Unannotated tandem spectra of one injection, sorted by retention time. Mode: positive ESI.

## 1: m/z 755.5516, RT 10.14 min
peak_list <- data.frame(mz_array = c(755.5521, 699.5012, 696.6003, 723.5039, 269.2505, 700.4977),
  intensity_array = c(1000, 11, 9, 8, 6, 5))

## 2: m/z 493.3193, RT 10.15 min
peak_list <- data.frame(mz_array = c(493.3187, 490.3395, 491.3461, 224.0401, 187.0385, 208.0466, 225.0478, 142.0636, 178.0359, 268.3015, 453.3207),
  intensity_array = c(1000, 136, 88, 44, 30, 21, 12, 10, 9, 9, 8))

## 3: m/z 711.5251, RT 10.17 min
peak_list <- data.frame(mz_array = c(711.5251),
  intensity_array = c(1000))

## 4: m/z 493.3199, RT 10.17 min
peak_list <- data.frame(mz_array = c(493.3192, 490.3382, 491.3437, 224.0408, 208.0462, 178.0363, 262.1030, 187.0424, 381.1976, 225.0422),
  intensity_array = c(1000, 144, 105, 74, 24, 15, 14, 13, 13, 10))

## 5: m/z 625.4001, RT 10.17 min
peak_list <- data.frame(mz_array = c(622.0355, 625.3989, 623.0392, 540.0125, 477.9961, 393.9726, 558.0236, 415.9798, 541.0176, 476.0006, 413.9840, 455.9923, 457.9887, 331.9622),
  intensity_array = c(1000, 435, 279, 101, 52, 28, 26, 19, 18, 18, 18, 17, 17, 10))

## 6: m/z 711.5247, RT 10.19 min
peak_list <- data.frame(mz_array = c(711.5250, 711.3700),
  intensity_array = c(1000, 5))

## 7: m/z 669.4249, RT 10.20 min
peak_list <- data.frame(mz_array = c(667.4988, 669.4252, 375.2548, 269.2504),
  intensity_array = c(1000, 358, 31, 16))

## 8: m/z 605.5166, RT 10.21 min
peak_list <- data.frame(mz_array = c(605.5173, 323.2588, 603.5039, 321.2441, 587.5043, 324.2608, 603.4187, 588.5019, 325.2159, 569.4908, 557.4886, 323.2032, 602.5478, 591.5129, 589.5076, 602.4890, 123.1209, 322.2473),
  intensity_array = c(1000, 400, 191, 96, 74, 55, 45, 34, 26, 21, 20, 19, 18, 16, 15, 15, 14, 13))

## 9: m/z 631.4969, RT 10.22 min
peak_list <- data.frame(mz_array = c(631.4969, 629.4834, 319.2245, 628.4091, 320.2318, 585.5406, 355.0731, 534.4382, 356.0733, 346.2477, 223.0690, 376.2569, 628.4699, 377.2750, 370.1896, 133.1066, 266.9954, 362.2494),
  intensity_array = c(1000, 102, 31, 20, 14, 14, 13, 12, 11, 11, 11, 8, 8, 8, 8, 7, 7, 7))

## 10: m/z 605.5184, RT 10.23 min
peak_list <- data.frame(mz_array = c(605.5162, 323.2597, 603.4995, 587.5033, 321.2446, 324.2603, 603.4433, 325.2166, 326.2193, 602.5287, 557.4885, 322.2478, 277.2184, 133.0889, 363.2577, 137.0996, 282.2839, 558.5018),
  intensity_array = c(1000, 270, 148, 106, 75, 63, 42, 32, 23, 21, 16, 16, 15, 14, 13, 12, 12, 12))

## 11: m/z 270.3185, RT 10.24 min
peak_list <- data.frame(mz_array = c(270.3172, 186.2249, 254.2505, 149.1363),
  intensity_array = c(1000, 356, 143, 53))

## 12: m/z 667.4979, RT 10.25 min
peak_list <- data.frame(mz_array = c(667.4973, 664.6096, 665.6121),
  intensity_array = c(1000, 18, 16))

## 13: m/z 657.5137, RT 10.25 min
peak_list <- data.frame(mz_array = c(657.5131, 319.2288, 655.4917, 307.2682, 654.5165, 320.2324, 599.4898, 375.2553),
  intensity_array = c(1000, 27, 13, 12, 11, 9, 7, 7))

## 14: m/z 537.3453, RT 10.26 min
peak_list <- data.frame(mz_array = c(537.3457, 262.2561, 282.2825, 263.2580, 535.2744, 280.2661, 250.2537, 283.2858, 266.2888, 355.0738, 299.3072, 256.2686, 264.2677, 520.5123, 281.2708, 81.0711, 281.2960, 518.5004),
  intensity_array = c(1000, 268, 71, 41, 38, 37, 28, 22, 19, 17, 17, 16, 16, 15, 14, 13, 13, 13))

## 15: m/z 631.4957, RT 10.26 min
peak_list <- data.frame(mz_array = c(631.4976, 629.4808, 319.2268, 629.3763, 375.2531, 628.4255, 534.4379, 293.2106, 313.2788, 585.5347, 320.2308, 376.2509, 339.2968, 353.2737, 617.5270, 355.2706, 95.0894, 285.0218),
  intensity_array = c(1000, 628, 160, 78, 62, 36, 32, 29, 26, 21, 19, 18, 13, 13, 12, 11, 11, 9))

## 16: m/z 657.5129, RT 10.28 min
peak_list <- data.frame(mz_array = c(657.5135, 319.2290, 375.2560, 320.2290, 339.2956, 377.2706, 655.5080, 655.4034, 307.2709, 378.2798, 356.3011),
  intensity_array = c(1000, 128, 27, 23, 17, 16, 11, 8, 7, 7, 6))

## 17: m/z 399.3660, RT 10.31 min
peak_list <- data.frame(mz_array = c(109.0666, 97.0664, 399.3660, 123.0819, 381.3575, 159.1187, 133.1043, 107.0880, 110.0688, 147.1185, 161.1340, 95.0868, 81.0724, 177.1297, 149.1345, 215.1806, 255.2119, 227.1840),
  intensity_array = c(1000, 666, 587, 284, 210, 202, 152, 122, 119, 113, 103, 103, 99, 98, 80, 66, 65, 62))

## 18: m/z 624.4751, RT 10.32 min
peak_list <- data.frame(mz_array = c(622.0351, 540.0110, 624.4744, 477.9937, 558.0246, 455.9941, 475.9982, 393.9738, 541.0159, 331.9568, 413.9810, 415.9782, 351.9637),
  intensity_array = c(1000, 120, 100, 49, 32, 28, 26, 25, 21, 20, 19, 16, 11))

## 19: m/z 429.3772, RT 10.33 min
peak_list <- data.frame(mz_array = c(165.0929, 164.0855, 166.0965, 205.1246, 163.1142, 177.0927, 149.0976, 429.3769, 191.1097, 137.0962, 136.0895, 175.1113, 219.1406, 177.1285, 233.1572, 135.1186, 179.1082, 189.1312),
  intensity_array = c(1000, 219, 135, 126, 80, 80, 65, 59, 51, 39, 32, 23, 21, 18, 17, 17, 15, 15))

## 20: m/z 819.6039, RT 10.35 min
peak_list <- data.frame(mz_array = c(819.6040, 309.2817, 816.6111, 817.6223, 815.6204, 310.2836, 283.2650, 233.1925, 284.2694),
  intensity_array = c(1000, 60, 45, 27, 20, 8, 6, 6, 6))

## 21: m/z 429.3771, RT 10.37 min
peak_list <- data.frame(mz_array = c(165.0932, 164.0853, 205.1246, 177.0944, 191.1081, 429.3768, 163.1146, 166.0969, 109.1027, 121.0665, 149.0992, 136.0930, 175.1153, 427.3018, 137.0964, 369.3496, 289.2153, 95.0878),
  intensity_array = c(1000, 282, 107, 102, 81, 74, 62, 53, 43, 35, 34, 32, 28, 28, 25, 21, 21, 21))

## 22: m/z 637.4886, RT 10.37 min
peak_list <- data.frame(mz_array = c(637.4879, 357.2842, 358.2861, 247.1698, 355.2668, 275.2077, 147.1183, 135.1199, 635.5239, 635.1481, 221.1565, 216.1889, 263.2395, 181.1269, 339.2758, 185.1350, 149.1369, 215.1815),
  intensity_array = c(1000, 440, 115, 111, 70, 69, 64, 53, 49, 47, 46, 40, 39, 39, 38, 38, 36, 35))

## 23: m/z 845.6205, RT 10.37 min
peak_list <- data.frame(mz_array = c(845.6207, 677.5206, 309.2834, 310.2874, 678.5202),
  intensity_array = c(1000, 15, 14, 13, 6))

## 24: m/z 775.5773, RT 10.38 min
peak_list <- data.frame(mz_array = c(775.5775, 772.5851, 773.5970, 771.5865, 283.2669, 637.4849, 284.2704, 704.5417),
  intensity_array = c(1000, 50, 20, 19, 12, 9, 8, 6))

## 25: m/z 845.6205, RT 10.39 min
peak_list <- data.frame(mz_array = c(845.6199, 309.2827, 310.2863, 681.5429, 677.5180, 678.5189),
  intensity_array = c(1000, 11, 11, 10, 10, 5))

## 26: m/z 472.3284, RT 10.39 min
peak_list <- data.frame(mz_array = c(472.3292, 208.0447, 209.0510, 385.3500, 367.3384, 264.1120, 255.2152, 92.0186, 210.0426, 109.0669, 173.1337, 248.0771, 241.1961, 181.0340, 97.0651, 215.1800, 71.0859, 187.1521),
  intensity_array = c(1000, 233, 61, 16, 15, 11, 11, 11, 10, 9, 8, 8, 8, 7, 7, 7, 7, 7))

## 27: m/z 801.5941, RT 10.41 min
peak_list <- data.frame(mz_array = c(801.5946, 309.2826, 310.2869),
  intensity_array = c(1000, 9, 8))

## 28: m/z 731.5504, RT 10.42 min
peak_list <- data.frame(mz_array = c(731.5515, 728.5572, 729.5693),
  intensity_array = c(1000, 17, 8))

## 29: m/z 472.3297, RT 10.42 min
peak_list <- data.frame(mz_array = c(472.3289, 208.0455, 209.0508, 385.3521, 92.0184, 109.0669, 367.3438, 210.0447, 97.0682, 173.1335, 159.1196, 181.0344, 386.3535, 133.1024, 215.1799, 109.1016, 315.3101, 241.1979),
  intensity_array = c(1000, 282, 66, 47, 21, 19, 18, 15, 14, 13, 12, 12, 11, 10, 9, 9, 9, 9))

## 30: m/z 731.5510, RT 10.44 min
peak_list <- data.frame(mz_array = c(731.5513, 728.5596, 729.5665, 699.5005, 727.5490, 677.5132),
  intensity_array = c(1000, 59, 22, 12, 7, 6))

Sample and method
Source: Homo sapiens
Mass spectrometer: maXis
Preparation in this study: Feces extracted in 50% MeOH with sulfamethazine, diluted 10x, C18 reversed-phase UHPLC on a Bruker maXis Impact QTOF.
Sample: clinical group: HIV infection with opioid and methamphetamine addiction; treatment: with buffer; material: feces; extract: 50% methanol; method: C18 RP-UHPLC, Bruker maXis Impact
Project: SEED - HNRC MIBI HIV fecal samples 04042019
